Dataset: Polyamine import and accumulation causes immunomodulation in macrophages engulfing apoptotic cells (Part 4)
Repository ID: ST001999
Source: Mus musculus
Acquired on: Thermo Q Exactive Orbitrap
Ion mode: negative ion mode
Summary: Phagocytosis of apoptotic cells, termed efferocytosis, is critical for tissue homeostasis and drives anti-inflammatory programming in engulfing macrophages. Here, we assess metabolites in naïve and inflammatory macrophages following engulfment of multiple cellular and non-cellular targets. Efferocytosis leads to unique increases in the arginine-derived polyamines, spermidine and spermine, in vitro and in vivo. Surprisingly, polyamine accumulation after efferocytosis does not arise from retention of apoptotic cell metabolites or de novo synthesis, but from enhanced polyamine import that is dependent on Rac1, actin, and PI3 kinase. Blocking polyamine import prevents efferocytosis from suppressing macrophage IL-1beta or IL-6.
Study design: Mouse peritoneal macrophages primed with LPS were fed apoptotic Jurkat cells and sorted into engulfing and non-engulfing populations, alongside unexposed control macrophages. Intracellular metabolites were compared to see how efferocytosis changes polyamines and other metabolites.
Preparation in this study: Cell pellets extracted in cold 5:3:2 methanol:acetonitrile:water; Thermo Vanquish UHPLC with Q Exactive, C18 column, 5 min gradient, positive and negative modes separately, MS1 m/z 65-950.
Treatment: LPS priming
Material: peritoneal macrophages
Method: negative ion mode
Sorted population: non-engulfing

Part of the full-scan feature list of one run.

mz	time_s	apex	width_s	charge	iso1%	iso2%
518.966	55	1.7e4	2	-	-	-
586.954	55	1.6e4	3	-	-	-
317.987	55	1.6e4	5	-	-	-
384.971	55	9.6e4	6	-	-	-
314.968	55	9.6e4	5	-	-	-
466.974	55	4.8e4	5	-	-	-
480.933	55	3.6e4	5	-	-	-
334.950	55	3.0e4	8	-	-	-
412.946	55	2.5e4	6	-	-	-
422.948	55	2.5e4	5	-	-	-
184.959	55	2.1e4	8	-	-	-
548.941	55	2.1e4	5	-	-	-
99.007	55	2.0e4	4	-	-	-
436.964	55	1.7e4	3	-	-	-
167.996	55	1.7e4	9	-	-	-
630.944	55	1.5e4	2	-	-	-
198.931	55	1.5e4	5	-	-	-
450.943	56	8.6e4	5	-	-	-
518.931	56	7.4e4	4	-	-	-
452.959	56	3.5e4	6	-	-	-
466.918	56	3.3e4	4	-	-	-
654.905	56	3.3e4	4	-	-	-
452.901	56	3.0e4	6	-	-	-
534.904	56	2.2e4	4	-	-	-
496.927	56	1.6e4	4	-	-	-
602.891	56	1.4e4	3	-	-	-
254.944	56	1.3e4	8	-	-	-
468.933	56	1.2e4	2	-	-	-
490.935	56	2.5e4	6	-	-	-
374.943	56	1.3e4	5	-	-	-
128.958	56	8.4e4	13	-	-	-
127.006	56	7.1e4	24	-	-	-
400.945	56	2.8e4	4	-	-	-
182.967	56	2.3e4	7	-	-	-
250.955	56	2.2e4	9	-	-	-
558.886	56	1.6e4	9	-	-	-
612.894	56	1.5e4	4	-	-	-
440.915	56	1.4e4	2	-	-	-
626.909	56	1.4e4	4	-	-	-
402.938	56	1.4e4	7	-	-	-
474.904	56	1.2e4	7	-	-	-
113.988	57	1.2e5	23	-	-	-
370.956	57	8.2e4	10	-	-	-
268.942	57	5.5e4	12	-	-	-
504.915	57	5.1e4	7	-	-	-
114.988	57	4.3e4	19	-	-	-
408.933	57	4.1e4	8	-	-	-
340.945	57	4.1e4	13	-	-	-
272.958	57	4.1e4	14	-	-	-
346.937	57	3.6e4	9	-	-	-
248.939	57	3.5e4	8	-	-	-
316.927	57	3.4e4	7	-	-	-
318.942	57	3.4e4	9	-	-	-
304.927	57	3.1e4	10	-	-	-
466.937	57	2.9e4	10	-	-	-
336.929	57	2.9e4	11	-	-	-
572.902	57	2.8e4	6	-	-	-
384.914	57	2.7e4	8	-	-	-
398.930	57	2.6e4	6	-	-	-
129.974	57	2.6e4	16	-	-	-
386.930	57	2.2e4	8	-	-	-
544.907	57	1.9e4	9	-	-	-
520.889	57	1.9e4	5	-	-	-
306.955	57	1.8e4	7	-	-	-
332.922	57	1.8e4	12	-	-	-
294.936	57	1.7e4	7	-	-	-
628.869	57	1.1e4	3	-	-	-
300.953	57	1.3e5	11	-	-	-
368.940	57	1.2e5	10	-	-	-
316.947	57	8.3e4	17	-	-	-
436.927	57	6.8e4	9	-	-	-
128.979	57	6.6e4	20	-	-	-
238.931	57	4.3e4	13	-	-	-
252.947	57	3.6e4	11	-	-	-
292.940	57	3.0e4	10	-	-	-
476.920	57	2.9e4	8	-	-	-
358.911	57	2.5e4	10	-	-	-
426.899	57	2.4e4	9	-	-	-
290.924	57	2.4e4	11	-	-	-
506.873	57	1.7e4	8	-	-	-
238.989	57	1.6e4	5	-	-	-
390.901	57	1.3e4	11	-	-	-
478.878	57	1.1e4	2	-	-	-
354.924	58	1.2e5	14	-	-	-
229.018	58	7.7e4	5	-	-	-
234.923	58	5.7e4	18	-	-	-
394.917	58	4.6e4	15	-	-	-
438.943	58	3.4e4	8	-	-	-
306.919	58	2.8e4	11	-	-	-
494.886	58	2.1e4	6	-	-	-
438.886	58	2.0e4	11	-	-	-
528.876	58	1.9e4	11	-	-	-
530.892	58	1.7e4	5	-	-	-
224.952	58	1.6e4	12	-	-	-
610.879	58	1.6e4	5	-	-	-
452.922	58	1.5e4	4	-	-	-
424.906	58	1.3e4	2	-	-	-
292.882	58	1.2e4	10	-	-	-
274.916	58	2.0e4	17	-	-	-
222.936	58	1.7e4	13	-	-	-
